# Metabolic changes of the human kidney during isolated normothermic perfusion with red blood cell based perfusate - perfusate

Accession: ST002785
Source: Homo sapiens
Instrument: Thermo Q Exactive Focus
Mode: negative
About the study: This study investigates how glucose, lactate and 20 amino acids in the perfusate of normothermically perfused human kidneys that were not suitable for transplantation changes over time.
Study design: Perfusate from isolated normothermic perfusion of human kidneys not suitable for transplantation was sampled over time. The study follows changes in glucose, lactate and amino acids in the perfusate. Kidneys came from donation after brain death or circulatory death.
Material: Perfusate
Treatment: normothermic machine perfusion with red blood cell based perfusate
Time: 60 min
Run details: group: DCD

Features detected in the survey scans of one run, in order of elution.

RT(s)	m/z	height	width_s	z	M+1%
91	236.105	1.1e5	1	-	-
91	423.348	9.3e4	2	-	-
91	302.005	7.2e4	3	-	-
91	270.088	6.1e4	17	-	-
91	311.222	3.3e5	2	-	-
91	136.040	3.2e5	5	-	-
91	244.137	3.2e5	2	-	-
91	537.415	3.1e5	2	1	30
91	201.149	3.0e5	2	-	-
91	465.358	2.9e5	2	-	-
91	248.080	2.9e5	3	-	-
91	249.113	2.9e5	2	-	-
91	256.191	2.8e5	2	-	-
91	183.139	2.8e5	2	-	-
91	309.172	2.7e5	6	-	-
91	447.347	2.7e5	2	1	42
91	167.107	2.1e5	2	-	-
91	241.180	2.0e5	2	-	-
91	215.165	2.0e5	2	-	-
91	575.467	2.0e5	2	1	41
91	493.389	1.9e5	2	-	-
91	425.363	1.9e5	2	-	-
91	449.363	1.9e5	2	-	-
91	463.342	1.8e5	2	-	-
91	591.461	1.8e5	2	-	-
91	370.169	1.7e5	2	-	-
91	287.222	1.6e5	2	-	-
91	573.452	1.6e5	2	-	-
91	519.405	1.6e5	2	-	-
91	517.389	1.6e5	2	-	-
91	211.134	1.5e5	8	-	-
91	491.374	1.5e5	1	-	-
91	354.138	1.5e5	2	-	-
91	439.343	1.4e5	2	-	-
91	215.129	1.4e5	2	-	-
91	511.399	1.4e5	2	-	-
91	246.117	1.4e5	2	-	-
91	577.482	1.3e5	2	-	-
91	229.144	1.3e5	3	-	-
91	197.154	1.3e5	2	-	-
91	217.144	1.3e5	2	-	-
91	229.181	1.3e5	2	-	-
91	433.087	1.2e5	2	-	-
91	489.358	1.2e5	1	-	-
91	412.501	1.2e5	1	-	-
91	183.102	1.2e5	3	-	-
91	267.077	1.2e5	3	-	-
91	437.326	1.1e5	2	-	-
91	391.284	1.1e5	2	-	-
91	447.133	1.1e5	2	-	-
91	221.154	1.1e5	2	-	-
91	421.332	1.1e5	2	-	-
91	257.175	1.1e5	2	-	-
91	178.880	1.1e5	21	-	-
91	195.139	1.0e5	6	-	-
91	155.071	1.0e5	5	-	-
91	179.107	9.8e4	2	-	-
91	309.156	9.6e4	2	-	-
91	274.148	9.3e4	2	-	-
91	205.123	9.3e4	1	-	-
91	283.191	9.2e4	1	-	-
91	263.318	9.2e4	2	-	-
91	435.164	8.9e4	2	-	-
91	327.217	8.9e4	1	-	-
91	269.139	8.6e4	2	-	-
91	335.367	8.5e4	2	-	-
91	473.364	7.6e4	2	-	-
91	211.097	7.1e4	6	-	-
91	481.353	6.9e4	2	-	-
91	707.325	3.1e5	2	1	35
91	319.139	2.9e5	3	-	-
91	453.085	2.1e5	2	1	33
91	313.238	2.0e5	3	-	-
91	169.087	1.7e5	6	-	-
91	150.056	1.6e5	4	-	-
91	173.118	1.5e5	2	-	-
91	138.019	1.4e5	21	-	-
91	329.233	1.3e5	2	-	-
91	567.462	1.2e5	2	-	-
91	343.212	1.2e5	2	-	-
91	640.244	1.2e5	2	-	-
91	303.038	1.1e5	3	-	-
91	438.177	1.0e5	2	-	-
91	249.150	1.0e5	2	-	-
91	75.009	9.6e4	6	-	-
91	435.084	9.1e4	2	-	-
91	186.077	9.0e4	8	-	-
91	243.018	8.8e4	1	-	-
91	483.368	8.5e4	2	-	-
91	306.013	8.1e4	13	-	-
91	147.066	7.3e4	14	-	-
91	325.201	7.0e4	2	-	-
91	85.029	6.5e4	21	-	-
92	348.095	3.2e5	16	-	-
92	183.015	2.3e5	3	-	-
92	146.908	1.5e5	13	-	-
92	159.893	7.8e4	5	-	-
92	242.872	4.6e4	6	-	-
92	133.050	3.2e5	17	-	-
92	161.894	4.2e4	5	-	-
93	173.009	6.0e4	13	-	-
93	194.082	5.8e4	11	-	-
93	239.871	5.2e4	6	-	-
93	168.050	5.0e4	13	-	-
93	123.021	4.0e4	15	-	-
93	99.006	1.3e5	16	-	-
93	234.872	7.4e4	7	-	-
93	96.976	7.2e4	8	-	-
93	349.098	4.4e4	12	-	-
93	131.009	4.1e4	2	-	-
93	125.900	1.0e5	6	-	-
93	157.050	8.7e4	22	-	-
93	308.060	6.6e4	12	-	-
93	214.047	5.3e4	3	-	-
93	98.972	4.7e4	8	-	-
93	169.025	4.6e4	8	-	-
93	114.020	4.2e4	7	-	-
93	149.944	3.4e4	5	-	-
94	123.902	2.7e5	13	-	-
94	137.035	1.0e5	17	-	-
94	159.869	9.3e4	12	-	-
94	237.871	8.6e4	5	-	-
94	370.060	7.2e4	15	-	-
94	235.953	5.7e4	14	-	-
94	83.025	5.3e4	9	-	-
94	368.081	1.3e5	19	-	-
94	183.934	1.3e5	18	-	-
94	156.998	6.3e4	7	-	-
94	304.078	6.0e4	4	-	-
94	147.004	4.5e4	20	-	-
94	123.027	4.1e4	13	-	-
94	76.970	3.6e4	6	-	-
95	224.803	7.5e4	14	-	-
95	148.906	6.5e4	11	-	-
95	332.083	1.1e5	21	-	-
95	226.801	5.9e4	14	-	-
95	167.836	3.8e4	4	-	-
95	247.990	1.2e5	14	-	-
95	179.918	1.1e5	12	-	-
95	428.102	7.2e4	15	-	-
95	181.917	5.3e4	11	-	-
95	364.055	5.1e4	10	-	-
95	435.184	3.9e4	11	-	-
96	224.062	4.4e4	10	-	-
96	163.008	3.7e4	26	-	-
96	214.021	3.4e4	3	-	-
96	119.069	3.5e4	21	-	-
96	166.983	2.9e5	17	-	-
96	147.946	6.8e4	13	-	-
97	116.071	4.9e4	20	-	-
97	181.009	4.7e4	17	-	-
97	180.878	3.5e4	10	-	-
97	186.121	3.5e4	12	-	-
98	113.097	3.3e5	9	-	-
98	103.040	1.4e5	21	-	-
98	438.138	1.3e5	10	-	-
98	125.900	8.0e4	12	-	-
98	201.821	7.5e4	12	-	-
98	199.061	3.4e4	12	-	-
98	123.988	6.6e4	19	-	-
98	344.051	3.5e4	8	-	-
98	101.024	1.3e5	22	-	-
99	169.849	3.6e4	15	-	-
99	159.158	7.1e4	2	-	-
99	169.017	2.3e5	29	-	-
99	235.973	8.2e4	17	-	-
100	250.144	4.4e4	27	-	-
100	164.056	5.0e4	18	-	-
100	130.087	1.1e5	36	-	-
101	156.991	2.3e5	26	-	-
101	159.155	1.2e5	7	-	-
101	143.035	4.1e4	19	-	-
101	452.192	7.6e4	18	-	-
101	185.996	3.6e4	16	-	-
102	201.113	1.3e5	10	-	-
102	199.823	6.9e4	11	-	-
102	105.019	6.5e4	30	-	-
102	180.999	5.8e4	13	-	-
102	163.076	4.0e4	9	-	-
102	188.075	3.7e4	4	-	-
102	241.105	3.1e5	8	1	11
102	236.971	1.0e5	18	-	-
102	139.113	8.2e4	8	-	-
102	348.103	4.7e4	2	-	-
102	244.119	4.1e4	7	-	-
102	244.080	3.7e4	8	-	-
102	203.109	3.7e4	3	-	-
102	143.991	3.4e4	24	-	-
102	174.059	8.2e4	6	-	-
102	143.021	5.5e4	17	-	-
102	127.040	5.4e4	15	-	-
102	172.105	4.4e4	9	-	-
102	247.118	4.3e4	8	-	-
103	113.022	9.7e4	17	-	-
103	383.134	5.6e4	9	-	-
103	289.165	4.9e4	4	-	-
103	153.055	3.4e4	11	-	-
103	234.975	2.8e5	18	-	-
103	115.004	2.5e5	20	-	-
103	92.034	8.8e4	29	-	-
